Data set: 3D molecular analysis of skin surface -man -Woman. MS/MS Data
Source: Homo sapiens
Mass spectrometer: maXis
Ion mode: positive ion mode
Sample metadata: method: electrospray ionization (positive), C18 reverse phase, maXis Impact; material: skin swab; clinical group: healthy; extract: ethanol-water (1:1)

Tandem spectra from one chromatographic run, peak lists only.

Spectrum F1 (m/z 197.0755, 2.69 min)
155.070 (100), 107.050 (75), 152.064 (73), 113.060 (68), 162.058 (67), 161.097 (65), 189.054 (62), 165.046 (59), 195.074 (57), 177.045 (53)

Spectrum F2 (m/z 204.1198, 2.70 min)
158.117 (100), 204.123 (53), 125.095 (40), 190.048 (34), 132.103 (32), 170.092 (27), 180.867 (25), 186.113 (25), 132.930 (15), 113.121 (14)

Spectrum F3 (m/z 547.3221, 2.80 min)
133.085 (100), 177.113 (79), 221.141 (44), 134.089 (37), 265.167 (35), 353.217 (35), 459.284 (32), 251.148 (29), 309.189 (29), 545.201 (25)

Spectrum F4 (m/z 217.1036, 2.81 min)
217.107 (100), 173.081 (68), 188.087 (33), 155.071 (31), 114.919 (19), 127.153 (18), 131.090 (18), 129.077 (16), 115.969 (16), 141.068 (16)

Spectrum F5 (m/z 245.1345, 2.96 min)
245.137 (100), 125.097 (54), 212.133 (34), 183.112 (34), 143.108 (33), 197.075 (32), 161.092 (31), 154.060 (30), 158.945 (30), 106.945 (29)

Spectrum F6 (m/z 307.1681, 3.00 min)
177.115 (100), 271.157 (88), 296.186 (77), 305.132 (69), 289.161 (67), 101.936 (52), 151.098 (52), 166.088 (48), 296.682 (47), 105.091 (47)

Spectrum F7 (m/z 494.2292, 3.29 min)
315.158 (100), 297.147 (93), 107.048 (91), 151.039 (35), 298.152 (32), 316.160 (28), 99.891 (27), 211.076 (25), 416.118 (24), 492.224 (21)

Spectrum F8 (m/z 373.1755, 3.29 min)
371.103 (100), 309.170 (77), 282.081 (76), 337.167 (73), 217.057 (67), 357.154 (65), 205.137 (64), 359.108 (62), 121.103 (57), 134.087 (57)

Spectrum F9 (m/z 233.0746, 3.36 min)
233.079 (100), 175.147 (13), 120.091 (12), 117.070 (10), 147.058 (9), 179.116 (8), 192.078 (8), 115.085 (7), 231.147 (7), 191.142 (7)

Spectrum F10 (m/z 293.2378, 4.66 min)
160.134 (100), 161.134 (14), 211.071 (12), 275.198 (7), 265.205 (6), 237.098 (6), 214.088 (6), 153.052 (5), 143.129 (5), 157.111 (5)

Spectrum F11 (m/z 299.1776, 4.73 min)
299.181 (100), 240.230 (53), 225.095 (24), 257.246 (23), 141.086 (17), 158.052 (16), 258.261 (14), 224.859 (14), 95.085 (14), 241.240 (14)

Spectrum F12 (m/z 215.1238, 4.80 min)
140.107 (100), 136.992 (86), 131.003 (82), 142.126 (77), 151.074 (75), 184.096 (75), 190.839 (72), 213.140 (61), 204.988 (42), 188.116 (40)

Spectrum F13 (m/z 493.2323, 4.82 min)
493.240 (100), 133.086 (45), 124.082 (29), 177.112 (25), 221.136 (20), 102.068 (16), 491.247 (15), 157.086 (14), 155.099 (13), 491.297 (13)

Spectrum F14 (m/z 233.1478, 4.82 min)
192.986 (100), 213.111 (90), 164.042 (81), 145.976 (79), 185.993 (79), 167.023 (71), 109.112 (10)

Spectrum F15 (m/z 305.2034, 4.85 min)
263.142 (100), 131.003 (84), 182.076 (83), 246.149 (78), 296.725 (78), 211.177 (76), 153.128 (70), 115.036 (68), 84.076 (67), 290.136 (67)

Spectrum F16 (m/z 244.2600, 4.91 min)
244.263 (100), 178.967 (13), 173.131 (13), 227.127 (12), 140.907 (11), 227.847 (11), 115.093 (11), 145.085 (10), 242.063 (10), 167.105 (9)

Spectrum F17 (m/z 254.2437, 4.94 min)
254.246 (100), 236.238 (33), 163.096 (25), 194.008 (24), 153.015 (22), 107.085 (21), 235.181 (21), 163.072 (20), 237.236 (19), 135.116 (19)

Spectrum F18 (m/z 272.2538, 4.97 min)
254.246 (100), 255.253 (19), 224.235 (19), 221.201 (18), 225.262 (15), 211.128 (14), 269.040 (14), 212.910 (13), 123.117 (12), 181.119 (12)

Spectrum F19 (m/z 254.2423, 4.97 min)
97.100 (100), 149.133 (100), 195.099 (100), 135.086 (94), 185.028 (94), 163.080 (90), 247.888 (88), 234.156 (80), 235.123 (76), 235.165 (74)

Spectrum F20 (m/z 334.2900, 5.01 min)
334.294 (100), 316.285 (25), 317.292 (15), 301.142 (8), 212.240 (7), 258.914 (7), 146.111 (7), 243.098 (7), 242.100 (7), 143.942 (6)

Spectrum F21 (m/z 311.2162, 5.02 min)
105.066 (100), 181.885 (93), 99.075 (90), 93.971 (85), 303.138 (85), 133.102 (81), 135.114 (80), 171.046 (78), 221.032 (76), 222.998 (75)

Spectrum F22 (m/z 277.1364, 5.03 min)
277.140 (100), 98.038 (16), 251.826 (15), 275.175 (13), 268.205 (13), 218.089 (12), 158.964 (12), 220.991 (11), 205.117 (10), 275.099 (10)

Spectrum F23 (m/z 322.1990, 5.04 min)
140.038 (100), 320.229 (16), 225.120 (15), 97.008 (11), 75.076 (11), 247.239 (10), 302.813 (10), 141.049 (10), 289.187 (10), 240.224 (9)

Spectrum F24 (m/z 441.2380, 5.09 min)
439.218 (100), 438.205 (93), 439.190 (80), 397.654 (78), 354.758 (74), 351.139 (72), 439.272 (72), 85.924 (71), 283.098 (70), 238.939 (68)

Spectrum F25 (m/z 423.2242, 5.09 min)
421.254 (100), 419.282 (90), 267.079 (70), 366.187 (70), 189.081 (68), 287.204 (68), 235.181 (66), 420.738 (66), 137.057 (62), 171.143 (62)

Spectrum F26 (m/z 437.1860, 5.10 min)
435.279 (100), 109.064 (91), 92.075 (86), 297.160 (84), 201.087 (75), 123.082 (74), 319.186 (72), 344.721 (72), 393.210 (72), 356.965 (71)

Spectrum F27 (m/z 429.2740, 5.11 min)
285.134 (100), 382.192 (98), 427.239 (98), 217.144 (95), 323.213 (93), 329.678 (93), 365.859 (86), 383.192 (86), 269.269 (84), 155.102 (81)

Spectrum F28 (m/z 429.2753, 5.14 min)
429.281 (100), 427.237 (44), 422.159 (33), 413.223 (31), 179.001 (26), 209.086 (26), 277.226 (26), 411.293 (25), 169.102 (24), 381.706 (24)

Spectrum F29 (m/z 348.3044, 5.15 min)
348.306 (100), 330.298 (56), 292.190 (46), 241.237 (44), 294.286 (41), 284.261 (38), 312.285 (37), 210.077 (36), 289.143 (35), 331.302 (33)

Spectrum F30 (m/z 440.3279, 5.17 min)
440.334 (100), 383.227 (44), 124.104 (43), 228.190 (41), 393.198 (41), 227.130 (40), 415.213 (40), 132.101 (39), 422.343 (39), 438.248 (37)

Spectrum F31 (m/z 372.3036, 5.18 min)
253.216 (100), 254.249 (56), 254.211 (22), 204.135 (20), 329.656 (16), 95.081 (16), 208.183 (15), 265.757 (15), 200.128 (15), 133.033 (15)

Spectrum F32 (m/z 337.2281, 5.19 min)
335.218 (100), 289.160 (79), 292.118 (76), 264.118 (72), 225.170 (63), 277.149 (63), 321.323 (62), 300.211 (58), 119.081 (57), 281.076 (57)

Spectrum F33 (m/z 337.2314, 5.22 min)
337.233 (100), 335.214 (98), 130.998 (35), 322.265 (34), 279.124 (32), 119.088 (31), 184.990 (30), 151.008 (28), 334.326 (28), 230.109 (27)

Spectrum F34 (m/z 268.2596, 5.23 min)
268.262 (100), 156.914 (9), 169.048 (9), 166.006 (8), 195.024 (8), 221.115 (8), 109.060 (7), 119.945 (7), 165.168 (7), 197.192 (7)

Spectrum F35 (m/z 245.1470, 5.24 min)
112.029 (100), 157.106 (81), 159.080 (77), 124.082 (68), 134.968 (68), 184.133 (68), 129.088 (66), 148.121 (66), 183.095 (66), 146.188 (65)

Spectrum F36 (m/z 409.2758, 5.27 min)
407.239 (100), 263.255 (72), 235.153 (71), 163.101 (70), 351.272 (68), 177.110 (65), 105.070 (63), 281.269 (63), 363.177 (63), 190.100 (59)

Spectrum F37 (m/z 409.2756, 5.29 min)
407.250 (100), 280.279 (98), 154.050 (95), 337.049 (93), 142.029 (88), 377.232 (88), 407.158 (84), 243.120 (81), 305.179 (79), 95.089 (77)

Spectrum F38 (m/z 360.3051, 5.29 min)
241.211 (100), 240.045 (63), 357.672 (58), 155.119 (57), 315.146 (57), 249.218 (54), 334.093 (51), 225.110 (49), 242.218 (49), 298.128 (49)

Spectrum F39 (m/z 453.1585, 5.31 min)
451.272 (100), 371.069 (55), 393.304 (52), 325.054 (51), 206.135 (50), 379.221 (50), 241.132 (49), 349.686 (47), 134.968 (45), 395.260 (45)

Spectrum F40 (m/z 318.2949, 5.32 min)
300.290 (100), 282.279 (54), 316.325 (34), 301.293 (19), 206.073 (16), 316.228 (13), 264.264 (13), 271.104 (9), 122.099 (9), 273.106 (8)

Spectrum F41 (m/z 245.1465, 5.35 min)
245.150 (100), 105.094 (13), 156.951 (13), 181.065 (13), 191.128 (13), 152.056 (12), 215.120 (12), 128.936 (10), 212.977 (10), 243.103 (8)

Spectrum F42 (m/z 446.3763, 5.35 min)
446.383 (100), 444.367 (50), 325.275 (21), 188.102 (16), 211.985 (16), 206.779 (15), 157.817 (14), 203.112 (14), 397.737 (14), 255.232 (14)

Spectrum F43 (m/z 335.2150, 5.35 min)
333.205 (100), 124.124 (86), 228.109 (86), 333.130 (77), 231.266 (73), 251.232 (72), 178.097 (70), 231.130 (67), 245.151 (67), 185.161 (66)

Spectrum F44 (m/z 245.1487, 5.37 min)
245.150 (100), 221.032 (19), 122.073 (18), 175.088 (17), 133.111 (17), 135.820 (15), 144.989 (15), 215.108 (14), 143.863 (14), 225.185 (14)

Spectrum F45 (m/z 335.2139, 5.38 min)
335.218 (100), 333.200 (18), 251.128 (14), 138.119 (12), 209.109 (12), 167.077 (10), 244.992 (10), 273.198 (10), 302.020 (10), 301.222 (10)

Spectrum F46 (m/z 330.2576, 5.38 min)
268.260 (100), 311.260 (44), 280.256 (38), 328.183 (38), 177.996 (37), 217.138 (35), 234.016 (35), 259.010 (35), 223.090 (34), 195.101 (33)

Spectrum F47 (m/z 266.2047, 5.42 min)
173.156 (100), 149.097 (93), 206.141 (93), 207.208 (89), 123.044 (85), 195.819 (85), 222.102 (83), 203.181 (76), 249.218 (61), 205.202 (59)

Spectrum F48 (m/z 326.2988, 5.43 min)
266.207 (100), 285.278 (69), 326.302 (56), 308.296 (39), 309.301 (36), 308.211 (29), 149.021 (29), 233.207 (28), 261.032 (27), 305.152 (26)

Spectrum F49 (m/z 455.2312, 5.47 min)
453.289 (100), 197.899 (83), 449.227 (76), 394.268 (73), 165.018 (71), 190.095 (70), 242.187 (67), 107.087 (66), 233.204 (66), 207.028 (64)

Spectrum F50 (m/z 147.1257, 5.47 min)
129.114 (100), 138.121 (85), 147.128 (81), 111.106 (63), 142.121 (35), 103.957 (34), 105.949 (33), 105.060 (31), 109.091 (30), 132.067 (30)

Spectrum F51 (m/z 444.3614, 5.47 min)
325.272 (100), 123.118 (84), 314.730 (73), 442.255 (73), 299.143 (68), 328.851 (65), 441.219 (64), 147.089 (62), 220.034 (60), 363.094 (60)

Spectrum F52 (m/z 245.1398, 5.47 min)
201.140 (100), 146.997 (91), 170.110 (89), 227.196 (89), 154.077 (79), 243.077 (77), 203.033 (75), 204.058 (75), 243.046 (73), 243.133 (73)

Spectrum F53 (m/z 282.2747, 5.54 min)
282.279 (100), 266.291 (46), 205.197 (30), 114.096 (28), 251.204 (28), 263.174 (27), 95.089 (26), 104.986 (21), 160.116 (20), 209.221 (19)

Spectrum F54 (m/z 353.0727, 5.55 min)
311.129 (100), 351.287 (46), 263.174 (24), 351.224 (23), 160.133 (19), 142.119 (19), 218.179 (19), 307.230 (19), 316.975 (17), 161.160 (16)

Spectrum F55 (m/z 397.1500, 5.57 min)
315.115 (100), 310.784 (98), 364.187 (96), 395.235 (89), 204.146 (87), 311.133 (85), 378.288 (84), 278.065 (82), 379.307 (80), 380.288 (80)

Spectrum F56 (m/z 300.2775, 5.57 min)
282.279 (100), 252.271 (19), 264.267 (16), 257.248 (15), 283.289 (12), 143.091 (9), 165.127 (9), 236.238 (8), 253.059 (8), 137.129 (8)

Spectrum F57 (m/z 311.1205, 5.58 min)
142.941 (100), 309.123 (35), 291.201 (33), 195.149 (32), 293.215 (30), 250.193 (29), 111.046 (28), 268.274 (28), 220.249 (27), 149.050 (26)

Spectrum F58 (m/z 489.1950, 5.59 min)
397.156 (100), 487.301 (37), 131.001 (31), 398.154 (25), 146.171 (20), 112.994 (19), 477.152 (19), 146.096 (19), 243.148 (18), 149.123 (18)

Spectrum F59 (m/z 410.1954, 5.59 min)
410.201 (100), 161.977 (20), 395.367 (18), 283.285 (18), 139.040 (18), 295.934 (17), 408.231 (15), 167.102 (14), 364.973 (14), 307.286 (13)

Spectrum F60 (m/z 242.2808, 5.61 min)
242.284 (100), 180.076 (16), 166.072 (14), 198.981 (12), 105.967 (12), 154.181 (11), 223.129 (10), 217.039 (9), 225.761 (9), 121.098 (9)

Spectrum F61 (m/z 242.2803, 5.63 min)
242.284 (100), 125.097 (14), 196.109 (14), 162.113 (13), 198.118 (12), 200.120 (12), 225.161 (10), 124.053 (8), 164.984 (7), 239.048 (7)

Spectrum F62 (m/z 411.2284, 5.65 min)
411.234 (100), 409.202 (17), 179.182 (13), 279.233 (11), 393.265 (10), 393.364 (10), 139.108 (10), 212.991 (9), 331.084 (9), 386.823 (9)

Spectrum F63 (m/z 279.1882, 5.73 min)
175.069 (100), 125.106 (87), 215.123 (83), 119.016 (78), 161.142 (75), 241.918 (70), 263.239 (67), 203.036 (62), 277.120 (62), 228.169 (52)

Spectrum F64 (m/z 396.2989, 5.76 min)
353.710 (100), 349.668 (98), 234.123 (95), 336.024 (90), 193.944 (76), 303.187 (74), 359.674 (74), 136.074 (71), 347.680 (71), 394.264 (71)

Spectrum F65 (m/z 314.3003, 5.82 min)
296.296 (100), 297.303 (30), 261.296 (21), 296.084 (19), 107.085 (18), 117.075 (18), 146.838 (17), 276.127 (17), 222.037 (16), 223.206 (16)

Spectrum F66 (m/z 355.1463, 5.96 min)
313.184 (100), 331.191 (83), 338.346 (58), 269.252 (54), 296.288 (44), 338.278 (44), 235.226 (43), 294.245 (42), 314.182 (37), 245.232 (36)

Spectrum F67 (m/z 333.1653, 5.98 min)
253.213 (100), 331.191 (76), 115.040 (45), 321.741 (45), 254.217 (39), 261.189 (39), 331.124 (38), 119.086 (37), 313.191 (37), 281.169 (36)

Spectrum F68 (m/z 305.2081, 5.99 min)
303.206 (100), 99.028 (96), 192.150 (96), 211.203 (90), 287.204 (84), 203.180 (80), 303.111 (80), 107.085 (78), 115.072 (78), 193.188 (76)

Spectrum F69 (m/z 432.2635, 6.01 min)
432.269 (100), 273.175 (24), 269.203 (18), 243.157 (17), 429.798 (17), 124.080 (17), 227.124 (17), 194.022 (16), 133.093 (16), 141.162 (16)

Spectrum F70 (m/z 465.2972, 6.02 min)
463.774 (100), 395.238 (76), 463.262 (67), 221.131 (65), 387.227 (50), 254.146 (43), 375.441 (43), 288.190 (43), 146.099 (42), 308.281 (42)

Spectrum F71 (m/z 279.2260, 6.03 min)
279.230 (100), 277.213 (47), 164.119 (35), 109.103 (34), 187.151 (31), 158.872 (29), 123.122 (28), 210.166 (28), 135.119 (27), 145.096 (27)

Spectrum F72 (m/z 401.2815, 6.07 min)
283.263 (100), 401.286 (99), 296.295 (38), 284.263 (31), 163.074 (29), 297.293 (25), 105.045 (21), 230.275 (20), 175.119 (20), 199.127 (20)

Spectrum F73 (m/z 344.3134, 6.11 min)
344.315 (100), 342.360 (55), 163.076 (33), 250.958 (27), 326.937 (22), 196.176 (20), 297.305 (19), 330.238 (19), 238.150 (18), 342.243 (18)

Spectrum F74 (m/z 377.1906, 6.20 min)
297.240 (100), 298.243 (27), 305.196 (14), 317.208 (12), 375.244 (11), 238.083 (11), 368.739 (10), 221.133 (9), 289.140 (9), 133.160 (8)

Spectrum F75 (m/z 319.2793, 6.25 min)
317.211 (100), 151.097 (41), 102.018 (20), 317.094 (19), 286.783 (18), 168.104 (17), 133.086 (16), 317.283 (14), 293.256 (14), 107.072 (14)

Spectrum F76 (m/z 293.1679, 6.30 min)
160.133 (100), 161.137 (21), 293.171 (11), 142.124 (7), 210.923 (7), 125.117 (6), 109.102 (5), 112.023 (5), 143.124 (5), 127.076 (5)

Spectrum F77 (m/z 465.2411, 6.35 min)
385.294 (100), 386.297 (25), 365.136 (8), 338.241 (7), 436.766 (6), 124.002 (6), 190.122 (6), 166.090 (6), 102.065 (6), 233.219 (6)

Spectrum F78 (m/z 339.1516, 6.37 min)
339.154 (100), 294.305 (14), 296.293 (12), 82.939 (11), 139.080 (11), 160.166 (11), 256.196 (10), 95.006 (10), 323.696 (10), 324.323 (9)

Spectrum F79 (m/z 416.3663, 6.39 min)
297.277 (100), 298.283 (26), 183.176 (10), 189.086 (10), 385.779 (9), 351.146 (9), 386.389 (9), 245.063 (9), 339.117 (9), 99.081 (8)

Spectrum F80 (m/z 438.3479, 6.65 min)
438.354 (100), 315.180 (42), 309.286 (16), 351.206 (12), 173.131 (11), 155.097 (9), 189.116 (9), 421.375 (8), 117.094 (8), 177.118 (8)

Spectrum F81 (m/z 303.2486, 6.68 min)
285.241 (100), 286.247 (99), 229.206 (54), 211.202 (47), 301.060 (46), 187.151 (44), 145.121 (34), 183.101 (33), 204.926 (33), 95.087 (29)

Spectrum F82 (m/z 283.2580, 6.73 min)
283.261 (100), 231.209 (38), 265.260 (37), 150.873 (37), 151.147 (36), 187.163 (35), 142.119 (32), 177.824 (32), 266.247 (32), 104.984 (31)

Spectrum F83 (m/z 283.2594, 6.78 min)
283.263 (100), 191.174 (38), 176.999 (36), 123.119 (33), 181.153 (31), 281.222 (31), 223.251 (30), 196.123 (29), 255.085 (23), 265.254 (22)

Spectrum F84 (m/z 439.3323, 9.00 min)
437.237 (100), 135.008 (35), 336.797 (29), 308.679 (26), 432.770 (24), 143.081 (21), 315.164 (21), 390.653 (21), 401.799 (21), 163.948 (21)

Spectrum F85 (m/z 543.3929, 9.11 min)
543.401 (100), 270.980 (16), 338.963 (6), 529.472 (5), 226.261 (5), 271.160 (4), 227.076 (4), 540.363 (4), 135.007 (4), 411.096 (4)

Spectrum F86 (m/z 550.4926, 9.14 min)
298.347 (100), 547.385 (37), 506.453 (35), 197.206 (27), 197.214 (27), 297.332 (25), 255.270 (24), 548.614 (24), 315.316 (23), 371.369 (23)

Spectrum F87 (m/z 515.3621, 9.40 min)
512.397 (100), 315.006 (70), 244.976 (41), 243.937 (39), 303.156 (39), 446.893 (39), 270.986 (38), 254.225 (37), 511.390 (35), 135.004 (34)

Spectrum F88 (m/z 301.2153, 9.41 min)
301.217 (100), 174.089 (50), 232.103 (39), 252.872 (36), 256.095 (35), 231.097 (29), 261.106 (29), 258.892 (24), 165.023 (17)

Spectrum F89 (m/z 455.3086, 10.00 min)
453.529 (100), 313.189 (75), 452.517 (68), 401.201 (64), 256.311 (58), 332.052 (58), 453.408 (55), 156.986 (50), 453.323 (48), 255.153 (43)

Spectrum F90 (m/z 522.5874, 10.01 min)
271.320 (100), 249.237 (73), 269.303 (72), 298.344 (67), 270.313 (66), 268.293 (61), 252.319 (59), 296.335 (58), 407.227 (56), 299.350 (55)

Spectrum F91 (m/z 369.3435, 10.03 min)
109.102 (100), 147.120 (66), 132.994 (52), 114.058 (46), 244.201 (43), 324.001 (43), 135.117 (41), 257.227 (41), 268.254 (41), 366.172 (40)

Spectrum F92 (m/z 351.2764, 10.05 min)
218.177 (100), 160.133 (61), 142.119 (34), 102.091 (26), 229.994 (24), 349.186 (24), 106.043 (23), 171.100 (23), 161.137 (23), 329.331 (19)

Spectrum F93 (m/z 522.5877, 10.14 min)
522.592 (100), 298.347 (18), 270.311 (10), 385.433 (5), 456.282 (5), 455.330 (5), 226.954 (4), 455.296 (4), 389.106 (4), 502.568 (4)
